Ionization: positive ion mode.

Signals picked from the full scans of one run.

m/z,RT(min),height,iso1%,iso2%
143.964,10.42,1.8e1,-,-
111.986,10.43,1.7e1,-,-
128.958,10.44,3.2e1,-,-
130.013,10.44,2.4e1,-,-
452.220,10.44,1.5e1,-,-
186.963,10.45,3.5e1,-,-
100.515,10.47,2.7e1,-,-
112.964,10.47,1.1e1,-,-
101.077,10.47,1.0e1,-,-
100.018,10.49,1.2e1,-,-
412.189,10.49,1.1e1,-,-
337.215,10.49,7.1e0,-,-
153.977,10.49,7.1e0,-,-
261.217,10.50,3.4e1,-,-
540.267,10.50,9.1e0,-,-
171.149,10.50,7.1e0,-,-
354.260,10.51,3.2e1,-,-
158.006,10.51,3.0e1,-,-
336.245,10.51,6.3e0,-,-
115.968,10.52,2.2e1,-,-
730.232,10.53,4.5e1,-,-
695.350,10.53,2.7e1,-,-
700.310,10.54,5.1e1,49,-
659.319,10.54,1.4e1,-,-
117.965,10.54,7.1e0,-,-
241.876,10.55,1.2e1,-,-
186.958,10.55,3.9e1,-,-
112.522,10.55,1.5e1,-,-
113.019,10.55,1.3e1,-,-
112.961,10.55,1.0e1,-,-
492.255,10.56,2.4e1,-,-
169.978,10.57,1.2e1,-,-
182.986,10.58,1.5e1,-,-
730.233,10.59,4.4e1,-,-
130.008,10.59,1.6e1,-,-
577.226,10.59,9.1e0,-,-
335.245,10.60,4.3e1,-,-
184.988,10.60,1.8e1,-,-
114.975,10.60,7.1e0,-,-
158.002,10.61,2.6e1,-,-
145.960,10.62,6.8e0,-,-
100.014,10.63,7.1e0,-,-
730.242,10.64,5.1e1,-,-
354.263,10.64,4.3e1,-,-
700.307,10.65,5.8e1,-,-
110.024,10.65,3.1e1,-,-
102.014,10.65,7.1e0,-,-
128.954,10.66,2.8e1,-,-
595.244,10.66,2.3e1,-,-
497.276,10.66,1.7e1,-,-
366.141,10.66,1.3e1,-,-
540.250,10.66,6.9e0,-,-
731.248,10.66,3.2e1,-,-
701.293,10.66,3.0e1,-,-
261.213,10.66,2.8e1,-,-
111.982,10.67,1.3e1,-,-
262.216,10.67,1.0e1,-,-
182.991,10.68,1.0e1,-,-
335.251,10.69,4.7e1,-,-
130.971,10.69,2.9e1,-,-
113.021,10.69,1.3e1,-,-
117.968,10.69,9.1e0,-,-
186.960,10.70,3.2e1,-,-
165.986,10.70,9.1e0,-,-
143.963,10.71,1.7e1,-,-
159.969,10.71,1.3e1,-,-
115.968,10.72,1.4e1,-,-
112.521,10.74,1.3e1,-,-
128.958,10.75,2.8e1,-,-
184.985,10.76,1.8e1,-,-
140.997,10.78,8.8e0,-,-
141.965,10.79,4.2e1,-,-
101.077,10.79,1.0e1,-,-
115.973,10.80,1.9e1,-,-
140.964,10.80,8.8e0,-,-
169.981,10.82,1.3e1,-,-
113.020,10.83,1.6e1,-,-
241.886,10.83,1.6e1,-,-
101.081,10.84,8.1e0,-,-
113.969,10.87,5.1e1,-,-
156.971,10.87,8.7e0,-,-
100.017,10.87,9.5e0,-,-
128.956,10.88,2.7e1,-,-
111.527,10.88,1.7e1,-,-
111.986,10.89,1.5e1,-,-
110.531,10.89,6.1e0,-,-
520.244,10.90,2.5e1,-,-
141.001,10.91,1.3e1,-,-
223.985,10.93,9.1e0,-,-
114.982,10.94,7.1e0,-,-
115.970,10.95,2.0e1,-,-
111.983,10.95,7.3e0,-,-
158.001,10.97,2.7e1,-,-
140.996,10.97,1.0e1,-,-
101.077,10.98,1.3e1,-,-
140.963,10.98,7.1e0,-,-
141.962,10.99,4.0e1,-,-
111.525,11.01,2.8e1,-,-
143.964,11.01,2.0e1,-,-
130.009,11.01,1.2e1,-,-
113.016,11.02,1.0e1,-,-
113.972,11.03,3.7e1,-,-
110.023,11.03,3.3e1,-,-
130.017,11.03,1.5e1,-,-
112.964,11.03,1.2e1,-,-
143.969,11.04,1.9e1,-,-
139.992,11.05,3.6e1,-,-
141.968,11.07,4.8e1,-,-
130.014,11.07,1.5e1,-,-
101.076,11.08,1.2e1,-,-
159.968,11.09,8.1e0,-,-
153.987,11.09,7.1e0,-,-
169.973,11.09,8.8e0,-,-
494.301,11.09,8.1e0,-,-
184.981,11.11,2.2e1,-,-
561.136,11.11,7.1e0,-,-
130.009,11.13,1.9e1,-,-
102.016,11.14,1.0e1,-,-
159.973,11.15,1.3e1,-,-
117.961,11.15,1.0e1,-,-
113.020,11.15,1.6e1,-,-
112.521,11.15,1.4e1,-,-
143.967,11.16,2.2e1,-,-
101.080,11.16,9.1e0,-,-
182.972,11.19,1.7e1,-,-
115.972,11.20,2.4e1,-,-
111.986,11.20,1.2e1,-,-
620.234,11.20,9.1e0,-,-
110.023,11.21,3.0e1,-,-
114.978,11.21,8.0e0,-,-
527.212,11.22,2.9e1,-,-
241.884,11.22,1.6e1,-,-
130.010,11.22,1.2e1,-,-
505.231,11.24,3.3e1,-,-
291.189,11.24,1.9e1,-,-
158.008,11.26,2.6e1,-,-
111.527,11.26,2.4e1,-,-
112.525,11.27,1.2e1,-,-
337.262,11.28,2.6e1,-,-
581.261,11.29,2.0e1,-,-
619.218,11.29,1.6e1,-,-
335.148,11.29,6.8e0,-,-
452.226,11.30,3.2e1,-,-
101.078,11.30,1.1e1,-,-
142.987,11.30,9.2e0,-,-
110.524,11.30,7.1e0,-,-
130.973,11.31,2.7e1,-,-
620.202,11.31,9.1e0,-,-
100.020,11.31,9.1e0,-,-
139.996,11.31,2.6e1,-,-
580.250,11.32,4.5e1,-,-
184.983,11.32,2.3e1,-,-
158.006,11.33,2.5e1,-,-
452.218,11.35,2.7e1,-,-
634.152,11.35,1.1e1,-,-
241.891,11.35,1.0e1,-,-
633.162,11.36,3.6e1,-,-
113.022,11.36,1.6e1,-,-
603.208,11.37,1.5e1,-,-
149.026,11.37,7.1e0,-,-
102.021,11.37,7.1e0,-,-
635.168,11.38,3.6e1,-,-
128.958,11.38,2.6e1,-,-
596.274,11.38,2.1e1,-,-
117.968,11.39,8.7e0,-,-
262.213,11.39,8.1e0,-,-
333.233,11.40,3.5e1,-,-
497.286,11.41,3.0e1,-,-
139.988,11.41,3.0e1,-,-
140.996,11.42,1.8e1,-,-
275.191,11.42,1.3e1,-,-
111.986,11.42,1.0e1,-,-
487.220,11.43,3.7e1,-,-
110.024,11.43,3.4e1,-,-
182.975,11.43,1.9e1,-,-
130.010,11.43,1.6e1,-,-
498.284,11.43,1.1e1,-,-
355.266,11.43,7.1e0,-,-
184.982,11.46,2.2e1,-,-
169.976,11.46,9.1e0,-,-
412.182,11.47,1.5e1,-,-
186.961,11.48,3.0e1,-,-
143.966,11.48,2.2e1,-,-
100.020,11.48,1.0e1,-,-
113.969,11.48,4.2e1,-,-
169.982,11.49,9.1e0,-,-
101.016,11.49,7.1e0,-,-
141.000,11.51,1.9e1,-,-
154.998,11.51,8.9e0,-,-
158.965,11.52,5.8e1,-,-
532.316,11.52,3.1e1,-,-
184.986,11.52,3.0e1,-,-
158.003,11.53,2.3e1,-,-
412.176,11.53,1.3e1,-,-
333.229,11.53,3.3e1,-,-
101.077,11.53,1.2e1,-,-
112.960,11.54,1.1e1,-,-
154.968,11.54,9.7e0,-,-
507.247,11.55,3.8e1,-,-
489.236,11.55,1.6e1,-,-
